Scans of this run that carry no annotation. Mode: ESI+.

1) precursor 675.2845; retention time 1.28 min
msms <- data.frame(mz_array = c(332.1302, 245.0547, 333.1332, 235.0698, 185.0615, 157.0630, 217.0574, 227.0427, 70.0137, 344.1317, 358.1600, 431.2043, 129.0629, 314.1215, 186.0678, 672.3347, 246.0547, 227.0801),
  intensity_array = c(100, 23, 22, 19, 16, 9, 9, 7, 7, 6, 6, 5, 4, 4, 4, 3, 3, 3))

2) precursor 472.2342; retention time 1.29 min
msms <- data.frame(mz_array = c(208.0820, 181.0672, 454.2220, 229.0945, 180.0830, 209.0663, 183.0833, 355.1488, 70.0131, 102.0105, 455.2252, 199.0800, 227.0798, 344.1687, 83.9959, 338.1220, 83.0116, 337.1371),
  intensity_array = c(100, 87, 82, 60, 49, 47, 43, 30, 25, 25, 24, 20, 18, 18, 17, 16, 14, 12))

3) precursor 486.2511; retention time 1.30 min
msms <- data.frame(mz_array = c(318.1139, 226.0943, 171.0450, 86.0128, 486.2533, 373.1625, 86.0484, 197.1007, 115.0454, 198.0965, 129.0630, 148.0257, 205.0546, 217.0554, 143.0810, 143.0454, 189.0577, 70.0135),
  intensity_array = c(100, 53, 43, 37, 32, 31, 29, 24, 23, 23, 21, 19, 19, 19, 17, 15, 15, 15))

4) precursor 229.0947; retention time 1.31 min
msms <- data.frame(mz_array = c(141.0654, 113.0658, 84.9925, 112.9916, 86.0480, 211.0809, 169.0667, 116.0287, 114.0691, 96.0355, 142.0680, 72.0317, 123.0503, 70.0134, 125.0297, 110.0338, 138.0563, 87.9944),
  intensity_array = c(100, 76, 32, 21, 19, 12, 12, 7, 7, 5, 4, 4, 4, 3, 3, 2, 2, 2))

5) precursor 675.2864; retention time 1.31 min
msms <- data.frame(mz_array = c(332.1310, 245.0542, 333.1343, 235.0694, 185.0631, 344.1307, 157.0650, 217.0570, 314.1197, 246.0582, 227.0413, 298.1201, 675.2863, 155.0475, 431.2048, 70.0143, 199.0437, 672.3329),
  intensity_array = c(100, 28, 20, 19, 18, 9, 8, 8, 7, 6, 6, 5, 4, 4, 4, 4, 3, 3))

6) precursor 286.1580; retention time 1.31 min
msms <- data.frame(mz_array = c(141.0658, 113.0665, 127.0477, 169.0631, 70.0118, 211.0806, 112.9927, 84.9911, 86.0486, 155.0486, 229.1286, 83.9955, 84.0316, 110.0297, 142.0688, 227.0864, 114.0671, 195.9998),
  intensity_array = c(100, 48, 35, 32, 31, 28, 27, 25, 22, 21, 17, 16, 11, 10, 10, 8, 7, 7))

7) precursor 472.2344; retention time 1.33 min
msms <- data.frame(mz_array = c(208.0817, 181.0674, 454.2237, 229.0950, 180.0832, 209.0667, 183.0828, 355.1479, 102.0109, 70.0129, 83.9959, 227.0783, 344.1680, 199.0799, 338.1231, 455.2247, 83.0119, 337.1370),
  intensity_array = c(100, 90, 87, 61, 61, 60, 47, 38, 32, 26, 23, 22, 22, 19, 19, 18, 15, 14))

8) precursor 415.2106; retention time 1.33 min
msms <- data.frame(mz_array = c(155.0478, 284.1058, 127.0475, 187.0416, 243.1114, 197.1010, 132.0632, 159.0428, 70.0132, 86.0489, 102.0115, 415.2114, 256.1061, 302.1190, 156.0496, 187.0767, 141.0300, 371.2276),
  intensity_array = c(100, 43, 39, 29, 24, 23, 19, 19, 19, 14, 13, 13, 11, 11, 10, 10, 8, 6))

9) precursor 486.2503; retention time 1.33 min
msms <- data.frame(mz_array = c(318.1141, 226.0952, 373.1620, 486.2544, 171.0454, 129.0632, 86.0123, 86.0487, 198.0968, 115.0452, 197.1019, 143.0454, 148.0247, 205.0545, 70.0128, 143.0808, 259.0728, 258.0868),
  intensity_array = c(100, 74, 50, 43, 39, 35, 29, 26, 26, 24, 24, 24, 22, 22, 20, 20, 18, 16))

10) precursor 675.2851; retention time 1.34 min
msms <- data.frame(mz_array = c(332.1307, 245.0551, 333.1345, 185.0632, 235.0685, 157.0629, 344.1320, 431.2035, 70.0123, 314.1184, 217.0580, 246.0568, 227.0399, 334.1298, 148.0251, 358.1627, 672.3201, 199.0422),
  intensity_array = c(100, 26, 18, 17, 17, 8, 5, 5, 5, 5, 4, 4, 4, 4, 3, 3, 3, 3))

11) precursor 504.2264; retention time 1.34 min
msms <- data.frame(mz_array = c(133.0231, 187.0791, 244.0717, 243.1125, 217.0568, 197.1007, 132.0640, 199.0437, 227.0417, 245.0561, 129.0267, 181.0304, 102.0108, 83.9962, 189.0584, 171.0450, 373.1250, 86.0485),
  intensity_array = c(100, 78, 75, 62, 37, 34, 33, 31, 29, 23, 23, 23, 22, 22, 20, 20, 18, 17))

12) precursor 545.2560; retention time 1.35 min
msms <- data.frame(mz_array = c(230.0902, 213.0615, 501.2981, 155.0826, 86.0481, 171.0457, 231.0936, 359.1776, 129.0646, 189.0574, 543.2745, 500.2776, 199.0801, 185.0639, 84.0340, 155.0495, 169.1025, 86.0121),
  intensity_array = c(100, 31, 24, 20, 20, 20, 19, 18, 18, 18, 17, 15, 14, 12, 12, 12, 12, 11))

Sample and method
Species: Pseudomonas fluorescens
Instrument: impact HD
This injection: strain: DSM 106121; extract: water; setting: growth temperature 30 C; medium: DSMZ medium 1
Title: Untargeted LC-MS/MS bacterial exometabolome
